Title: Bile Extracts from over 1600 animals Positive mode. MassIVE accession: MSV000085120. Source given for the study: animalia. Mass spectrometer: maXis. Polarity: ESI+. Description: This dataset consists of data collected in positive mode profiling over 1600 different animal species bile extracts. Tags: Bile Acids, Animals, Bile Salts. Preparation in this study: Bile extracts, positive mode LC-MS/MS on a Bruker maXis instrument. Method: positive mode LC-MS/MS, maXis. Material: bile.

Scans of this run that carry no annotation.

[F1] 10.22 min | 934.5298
146.983:60 604.526:10 625.512:29 626.517:12 723.492:19 737.502:12 749.502:30 750.516:23 782.564:31 783.565:18 796.578:13 808.582:100 809.585:28 810.600:10

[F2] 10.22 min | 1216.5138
270.974:6 625.506:14 723.485:8 749.517:15 750.509:6 782.572:28 783.553:9 783.597:12 808.451:11 808.580:100 809.586:38 810.591:20 876.543:11 1213.297:7

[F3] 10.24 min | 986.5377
146.985:34 577.510:8 599.501:25 600.495:11 723.493:37 724.458:10 724.506:9 782.353:7 782.568:100 783.577:35 784.580:8 808.567:9 809.585:7 850.551:6

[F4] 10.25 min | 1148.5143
146.983:8 625.515:11 749.488:12 750.514:9 782.558:19 783.559:8 808.440:7 808.586:100 809.589:50 810.609:16 876.527:8 876.576:15 877.564:8 877.599:9

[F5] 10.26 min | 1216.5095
626.518:8 749.502:25 750.533:8 782.564:23 783.527:16 783.583:11 808.421:12 808.585:100 809.535:16 809.598:62 810.591:19 876.575:25 877.589:10 944.551:8

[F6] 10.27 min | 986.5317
146.984:49 226.950:10 599.505:21 600.505:11 723.494:36 724.497:20 725.501:8 782.394:7 782.566:100 783.575:53 784.569:16 808.588:19 809.589:7 850.546:9

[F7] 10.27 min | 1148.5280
146.977:11 625.504:7 625.547:7 749.510:23 750.514:8 782.512:6 782.558:23 783.571:13 808.432:7 808.585:100 809.590:56 810.590:15 876.585:9 877.581:9

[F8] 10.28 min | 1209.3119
146.981:13 723.497:13 749.507:25 782.568:79 783.581:31 784.582:12 808.336:11 808.590:100 809.585:60 810.585:18 850.576:12 876.563:11 1207.289:27 1209.302:32

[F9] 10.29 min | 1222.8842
782.565:59 783.474:8 783.580:26 808.436:7 808.584:100 809.497:7 809.579:41 810.563:7 810.593:9 850.563:8 851.512:8 876.540:8 876.583:12 877.565:9

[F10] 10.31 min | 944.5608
146.984:46 603.533:11 604.511:5 604.545:5 625.515:40 626.512:17 627.525:5 749.505:41 750.509:17 751.516:4 808.580:100 809.591:46 810.579:14 811.576:4

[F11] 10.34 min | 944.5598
146.984:48 603.534:13 604.540:5 625.512:33 626.517:13 627.520:5 749.418:7 749.507:33 750.513:18 751.511:6 808.410:5 808.582:100 809.580:42 810.585:17

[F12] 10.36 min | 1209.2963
146.985:16 226.954:18 625.507:12 723.482:13 749.509:14 750.504:16 782.570:76 783.576:32 808.589:100 809.579:62 810.567:30 876.572:17 1207.281:22 1209.294:44

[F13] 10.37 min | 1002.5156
146.984:50 226.951:9 270.983:11 603.536:9 625.511:19 626.523:8 723.477:16 749.519:26 750.521:11 782.569:31 783.573:17 808.584:100 809.581:45 810.590:14

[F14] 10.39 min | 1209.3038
184.075:7 749.508:20 750.513:10 782.569:65 783.575:30 808.579:100 809.584:47 810.526:7 810.576:15 810.616:13 811.581:7 876.592:12 1207.307:30 1209.300:38

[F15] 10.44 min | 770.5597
146.984:68 158.972:9 184.074:100 226.953:36 565.505:12 585.485:8 587.482:9 588.501:10 709.493:8 711.509:17 712.504:9 713.527:6 768.569:7 770.557:13

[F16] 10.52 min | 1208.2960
146.985:15 300.043:11 625.480:17 625.520:10 749.506:25 750.550:11 782.564:63 783.566:32 784.582:11 808.587:100 809.586:44 810.580:11 876.588:12 1208.296:28

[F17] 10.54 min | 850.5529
146.982:82 577.513:20 578.513:12 599.415:5 599.495:56 600.480:14 600.512:14 723.489:52 724.493:31 725.481:6 782.405:7 782.564:100 783.566:51 784.570:9

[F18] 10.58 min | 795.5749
146.982:100 184.073:84 599.499:24 613.508:19 625.510:39 626.522:16 723.490:32 735.490:16 737.507:17 749.490:31 750.514:22 782.562:68 783.561:24 786.610:17

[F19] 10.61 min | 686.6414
226.949:8 616.565:15 617.555:9 686.642:100

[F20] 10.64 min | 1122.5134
146.983:17 226.953:15 600.504:8 723.502:17 780.571:8 782.448:9 782.564:100 783.587:32 784.577:14 808.599:30 809.516:9 809.591:21 850.568:16 851.570:16

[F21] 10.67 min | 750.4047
184.074:82 185.079:6 226.958:9 270.978:8 616.539:6 686.614:5 693.354:5 709.381:100 710.382:58 711.279:6 711.379:54 712.250:5 712.391:23 748.572:8

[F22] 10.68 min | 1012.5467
146.984:18 226.944:9 625.515:21 626.511:10 627.514:4 749.508:36 750.502:14 782.570:5 808.580:100 809.588:48 810.585:16 876.525:6 876.584:7 877.567:5

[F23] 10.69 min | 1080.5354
146.984:13 226.927:5 226.948:10 421.225:6 625.505:14 626.510:10 749.517:18 750.502:7 782.581:8 808.380:6 808.582:100 809.583:55 810.592:12 876.564:8

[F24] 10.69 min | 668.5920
200.948:3 226.946:3 264.269:3 275.162:3 279.293:5 282.212:3 292.307:5 311.238:3 311.292:27 312.301:9 313.297:3 356.383:3 647.615:3 668.591:100

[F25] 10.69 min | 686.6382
135.008:4 154.930:3 616.551:11 617.530:4 617.572:7 642.967:4 686.637:100

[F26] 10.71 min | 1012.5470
146.986:17 226.950:11 603.528:6 625.451:7 625.514:22 626.506:11 749.406:4 749.516:26 750.516:18 782.520:4 808.580:100 809.581:60 810.583:14 876.562:8

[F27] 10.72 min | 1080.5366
146.985:17 226.951:8 421.234:14 625.514:10 749.504:12 750.513:9 782.524:6 782.567:8 783.551:7 808.585:100 809.582:47 810.574:19 810.624:9 876.578:8

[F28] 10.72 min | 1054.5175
146.983:33 226.947:8 599.502:16 723.493:22 724.487:8 749.503:7 782.433:7 782.564:100 783.565:54 784.580:13 808.544:10 808.587:15 809.596:14 850.543:11

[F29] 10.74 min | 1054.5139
146.983:37 226.948:7 599.484:11 600.493:11 723.481:26 724.499:13 780.554:10 782.565:100 783.574:61 784.581:15 808.583:18 809.584:12 850.555:14 851.556:9

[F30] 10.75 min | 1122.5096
226.950:18 599.510:8 723.497:14 724.482:9 749.499:9 782.468:11 782.565:100 783.541:26 783.575:27 784.560:16 808.583:30 809.587:28 850.542:19 851.561:14

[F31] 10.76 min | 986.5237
146.982:44 226.947:9 577.503:9 599.501:14 600.503:10 723.490:29 724.500:15 749.494:9 780.553:9 782.562:100 783.564:53 784.571:14 808.583:8 809.575:9

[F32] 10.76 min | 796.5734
146.984:100 164.997:8 184.072:54 592.537:8 599.500:18 603.531:9 613.516:12 614.517:11 625.512:18 723.496:8 737.513:9 749.509:14 782.566:14 796.581:10

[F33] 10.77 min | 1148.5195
146.984:9 226.951:8 625.525:6 749.500:18 750.519:8 782.508:6 782.570:18 783.566:7 808.582:100 809.577:52 810.586:18 811.594:6 876.564:15 877.573:9

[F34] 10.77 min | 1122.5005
146.986:17 226.939:7 723.470:19 724.495:7 749.510:9 782.460:10 782.572:100 783.474:8 783.567:44 784.558:14 808.572:31 809.576:13 850.540:8 850.576:10

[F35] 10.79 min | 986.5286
146.984:21 577.533:4 599.431:5 599.492:19 600.507:8 723.489:27 724.504:10 780.547:7 782.562:100 783.570:29 784.565:11 808.574:9 809.594:5 850.550:8

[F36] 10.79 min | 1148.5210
146.983:12 184.074:5 226.957:5 749.436:5 749.502:22 750.511:7 782.557:14 783.569:8 808.586:100 809.468:6 809.586:47 810.591:24 876.569:17 877.566:10

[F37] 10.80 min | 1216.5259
226.948:6 749.523:16 750.473:10 750.525:8 751.499:7 782.560:24 783.565:22 808.487:20 808.578:100 809.591:46 810.581:23 876.566:15 877.563:7 1212.279:6

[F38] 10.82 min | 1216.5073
270.977:8 599.514:6 625.490:6 749.494:11 782.575:20 783.523:7 783.568:7 808.455:7 808.581:100 809.487:8 809.583:53 810.570:18 876.556:23 945.568:10

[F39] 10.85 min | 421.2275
141.093:10 146.983:71 158.973:6 203.045:27 221.002:5 221.053:48 222.057:11 241.173:6 244.080:5 321.142:100 322.122:8 322.148:19 419.281:5 421.227:88

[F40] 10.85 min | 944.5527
146.982:47 603.525:14 604.532:6 625.508:29 626.515:12 627.513:6 749.502:40 750.509:21 751.512:8 808.338:4 808.408:4 808.583:100 809.584:43 810.560:11

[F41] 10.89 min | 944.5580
146.985:43 465.235:4 603.489:6 603.534:11 604.521:5 625.516:30 626.516:17 749.508:37 750.508:19 751.522:6 808.419:7 808.584:100 809.586:48 810.579:13

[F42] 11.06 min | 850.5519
146.984:86 577.511:21 578.522:9 597.461:5 599.500:39 600.461:7 600.507:27 601.506:7 723.489:50 724.492:17 725.510:6 782.565:100 783.569:36 784.569:10

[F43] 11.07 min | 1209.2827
146.976:7 184.081:8 270.988:8 723.480:12 749.475:10 749.515:15 750.512:12 782.524:39 782.565:57 783.563:28 808.587:100 809.580:28 876.578:8 1207.281:26

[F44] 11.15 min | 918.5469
146.984:58 577.510:15 578.509:9 599.498:36 600.502:18 601.486:6 723.368:8 723.497:48 724.491:20 780.530:6 782.459:15 782.561:100 783.572:56 784.567:17

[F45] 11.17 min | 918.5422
146.985:74 577.515:18 578.512:11 599.444:17 599.497:39 600.513:16 723.479:43 724.493:19 725.514:7 780.540:10 782.403:9 782.562:100 783.565:46 784.564:9

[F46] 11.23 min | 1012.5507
146.984:16 625.520:13 626.521:7 749.507:31 750.508:9 751.508:4 782.563:4 808.411:5 808.585:100 809.479:5 809.590:43 810.601:12 811.588:4 876.555:5

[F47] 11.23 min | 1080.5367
146.982:10 625.439:5 625.515:15 626.531:5 749.485:13 749.522:17 750.505:6 782.539:4 782.586:8 808.585:100 809.501:8 809.587:52 810.577:11 877.569:7

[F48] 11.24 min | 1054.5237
146.957:6 146.983:22 599.504:11 723.489:34 724.497:18 749.520:9 780.560:8 782.568:100 783.577:47 784.513:7 784.568:18 785.586:6 808.586:23 809.609:12

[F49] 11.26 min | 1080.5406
146.984:16 226.954:4 603.526:5 625.515:7 626.517:5 749.502:24 750.520:9 782.554:6 808.402:4 808.587:100 809.582:37 810.591:16 876.569:7 877.611:5

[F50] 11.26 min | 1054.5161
146.982:14 599.501:7 600.510:10 723.497:21 724.501:7 749.512:7 780.544:9 782.575:100 783.573:58 784.523:10 784.573:9 808.545:11 808.588:17 809.592:13

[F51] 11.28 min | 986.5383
146.984:31 577.517:7 599.499:21 600.497:7 600.522:8 723.497:38 724.486:17 725.495:7 780.544:8 782.571:100 783.579:54 784.586:8 808.572:9 809.585:6

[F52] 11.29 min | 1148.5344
226.951:6 782.571:16 783.602:12 808.445:5 808.586:100 809.511:12 809.590:61 810.587:17 876.580:35 877.487:6 877.582:19 878.568:6 944.552:5 945.487:6

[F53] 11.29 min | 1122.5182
146.981:9 723.493:16 724.495:12 749.529:17 782.482:22 782.571:100 783.464:12 783.576:61 784.556:21 808.494:9 808.586:44 809.584:22 850.517:8 850.565:16

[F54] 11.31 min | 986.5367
146.982:28 577.518:8 599.483:13 723.501:41 724.383:6 724.506:15 725.483:6 782.568:100 783.577:68 784.539:6 784.580:10 785.591:7 808.576:13 809.559:7

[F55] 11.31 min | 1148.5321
184.079:7 226.953:10 782.588:11 783.567:8 808.443:8 808.588:100 809.594:46 810.541:12 810.623:10 876.470:6 876.570:33 877.581:24 944.578:9 945.563:8

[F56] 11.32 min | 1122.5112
146.988:12 625.527:8 723.446:8 723.504:29 780.556:11 781.562:8 782.415:8 782.569:100 783.527:20 783.582:42 784.575:16 808.596:30 809.593:21 850.563:14

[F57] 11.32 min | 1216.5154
226.960:6 749.508:11 750.510:7 782.510:7 782.570:12 783.572:9 808.429:9 808.589:100 809.582:52 810.600:14 876.576:21 877.557:9 944.566:7 1080.498:7

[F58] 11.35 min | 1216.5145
226.949:12 723.492:7 749.479:11 780.568:7 782.575:20 783.536:7 783.575:13 808.586:100 809.512:11 809.596:47 810.592:19 876.562:26 877.537:9 877.592:12

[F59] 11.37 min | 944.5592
146.983:53 164.993:6 603.538:21 625.518:42 626.527:20 627.528:5 749.511:39 750.514:22 751.522:9 808.419:8 808.584:100 809.475:7 809.587:58 810.582:13

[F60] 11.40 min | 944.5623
146.983:47 603.539:11 604.537:3 625.412:3 625.516:30 626.523:17 749.508:41 750.510:17 808.340:3 808.584:100 809.435:3 809.585:45 810.595:14 811.600:4

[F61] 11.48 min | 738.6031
184.073:37 262.898:5 275.182:5 362.264:5 404.032:6 421.217:6 670.604:100 671.570:20 671.608:45 672.609:10

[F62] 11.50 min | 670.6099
177.009:1 226.961:4 272.965:1 275.010:2 311.276:3 312.297:3 313.299:2 667.644:2 668.416:2 668.533:1 670.605:100

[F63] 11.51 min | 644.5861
167.056:6 211.098:5 264.260:17 644.592:100

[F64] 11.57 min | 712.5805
158.966:9 552.348:5 644.391:6 644.432:6 644.591:100 645.478:7 645.517:8 645.595:55 646.583:10

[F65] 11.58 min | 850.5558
146.983:100 158.967:9 226.949:15 577.515:30 578.513:7 599.499:63 600.501:22 723.495:66 724.494:27 725.509:7 782.380:7 782.571:93 783.569:49 784.594:10

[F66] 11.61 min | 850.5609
146.984:93 158.966:11 164.993:9 577.462:11 577.518:29 578.525:13 599.503:65 600.458:10 600.505:24 723.499:66 724.507:29 782.571:100 783.568:51 784.575:16

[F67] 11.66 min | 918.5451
146.984:98 158.962:13 226.954:28 577.508:17 578.517:6 599.501:44 600.499:18 601.500:8 723.496:41 724.506:26 780.572:7 782.564:100 783.577:51 784.580:14

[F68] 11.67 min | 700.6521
135.009:7 158.960:20 226.952:100 227.951:7 294.934:7 362.927:16 422.249:5 430.906:8 495.274:6 700.656:48

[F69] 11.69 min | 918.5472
146.985:82 158.966:7 226.955:15 577.517:19 599.411:7 599.507:42 600.506:21 723.505:45 724.496:24 725.512:9 782.434:14 782.569:100 783.581:40 784.564:13

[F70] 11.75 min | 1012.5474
146.982:18 226.949:9 603.536:8 625.422:5 625.509:21 626.513:10 749.509:35 750.507:14 808.415:5 808.583:100 809.459:6 809.590:56 810.580:11 877.551:5

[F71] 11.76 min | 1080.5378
226.951:4 782.580:9 783.573:8 808.422:7 808.584:100 809.494:10 809.581:48 810.580:15 811.597:5 876.574:21 877.497:5 877.574:10 944.502:4 944.539:5

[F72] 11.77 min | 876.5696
146.983:93 465.242:5 603.536:29 604.535:8 625.515:60 626.520:26 627.518:6 749.509:59 750.503:24 751.529:5 808.361:4 808.583:100 809.589:46 810.586:16

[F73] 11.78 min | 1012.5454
146.983:17 226.956:6 603.534:6 625.515:26 626.487:5 626.524:7 749.513:31 750.508:15 783.571:5 808.585:100 809.587:56 810.591:22 876.558:7 877.566:5

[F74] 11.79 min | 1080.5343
226.945:4 421.238:4 749.509:7 750.506:3 782.583:5 808.386:4 808.583:100 809.438:7 809.589:50 810.585:13 876.448:5 876.577:13 877.575:9 944.562:9

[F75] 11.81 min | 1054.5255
146.983:22 421.217:7 599.507:18 723.397:7 723.496:26 724.491:11 782.394:7 782.569:100 783.573:59 784.557:11 784.592:15 808.488:8 808.578:20 851.531:9

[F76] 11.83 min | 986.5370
146.983:24 226.945:8 599.503:17 600.499:13 721.481:7 723.492:20 724.490:10 780.563:8 782.442:12 782.570:100 783.581:39 784.568:14 808.581:12 850.567:8

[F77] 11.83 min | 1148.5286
146.985:15 226.962:7 625.526:8 749.507:15 750.483:6 750.527:6 782.589:13 783.576:6 808.449:9 808.592:100 809.586:49 810.611:14 876.586:14 877.576:10

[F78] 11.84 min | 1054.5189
146.986:15 226.945:7 599.514:10 723.492:21 724.422:6 724.474:9 724.514:8 782.565:100 783.524:16 783.578:40 784.582:8 808.583:11 809.609:8 850.553:6

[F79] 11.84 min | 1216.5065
226.948:8 270.973:5 625.509:6 749.505:10 770.584:5 782.568:20 783.576:13 808.583:100 809.579:32 810.611:16 850.564:5 876.579:18 877.584:6 944.556:8

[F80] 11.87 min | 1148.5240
146.989:8 226.950:8 626.530:5 723.487:7 749.511:15 750.454:5 782.582:13 783.571:6 808.432:6 808.583:100 809.589:44 810.584:13 876.562:16 877.567:7

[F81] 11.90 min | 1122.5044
146.982:14 723.493:14 749.507:8 780.504:7 780.553:7 782.562:100 783.576:55 784.574:12 808.415:7 808.588:33 809.550:17 810.587:11 850.539:16 851.538:11

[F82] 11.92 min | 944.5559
146.983:48 603.489:7 603.532:11 604.529:8 625.520:32 626.519:18 627.520:6 749.424:6 749.504:41 750.517:17 751.505:6 808.583:100 809.584:44 810.586:14

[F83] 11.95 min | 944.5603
146.984:47 164.991:4 226.959:4 603.535:10 604.538:7 625.514:35 626.520:15 749.512:38 750.513:19 751.538:4 808.585:100 809.585:57 810.599:16 811.580:4

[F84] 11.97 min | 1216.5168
625.492:7 749.490:16 750.482:8 782.520:11 782.577:23 783.570:11 808.584:100 809.432:7 809.525:24 809.589:57 810.567:21 876.561:17 877.528:7 877.587:12

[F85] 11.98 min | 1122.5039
146.956:8 146.983:8 723.496:16 724.503:11 780.535:15 782.432:12 782.558:100 783.577:59 784.572:30 808.513:14 808.582:35 809.581:19 850.520:14 851.542:15

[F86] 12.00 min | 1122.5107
146.985:22 226.949:9 723.447:11 723.489:26 749.518:9 782.563:100 783.553:38 784.590:11 808.581:40 809.589:22 810.550:9 850.506:8 850.549:8 852.561:9

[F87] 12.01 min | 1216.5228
625.498:9 749.417:8 749.477:11 749.522:14 782.546:15 783.568:14 808.490:23 808.584:100 809.511:19 809.595:63 810.594:26 876.589:23 877.529:10 945.565:8

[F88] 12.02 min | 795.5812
146.984:100 184.075:82 591.539:14 599.500:20 613.506:22 625.512:25 723.495:21 737.506:30 738.517:12 749.453:12 749.512:37 782.576:45 783.550:22 795.575:13

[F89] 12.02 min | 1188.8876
184.071:8 625.519:9 749.522:11 782.451:8 782.566:100 783.584:38 786.608:19 808.486:10 808.582:97 809.447:11 809.595:37 810.599:14 850.555:20 851.557:14

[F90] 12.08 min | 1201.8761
146.978:14 625.510:13 749.506:25 750.484:7 750.525:6 780.549:7 782.566:19 783.556:14 784.549:7 797.598:6 808.582:100 809.589:53 810.591:17 876.577:7

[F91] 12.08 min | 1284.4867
749.502:12 782.470:12 782.495:14 782.569:32 783.508:7 783.558:11 784.581:10 808.447:18 808.583:100 809.584:66 810.585:16 876.532:15 876.579:23 877.556:12
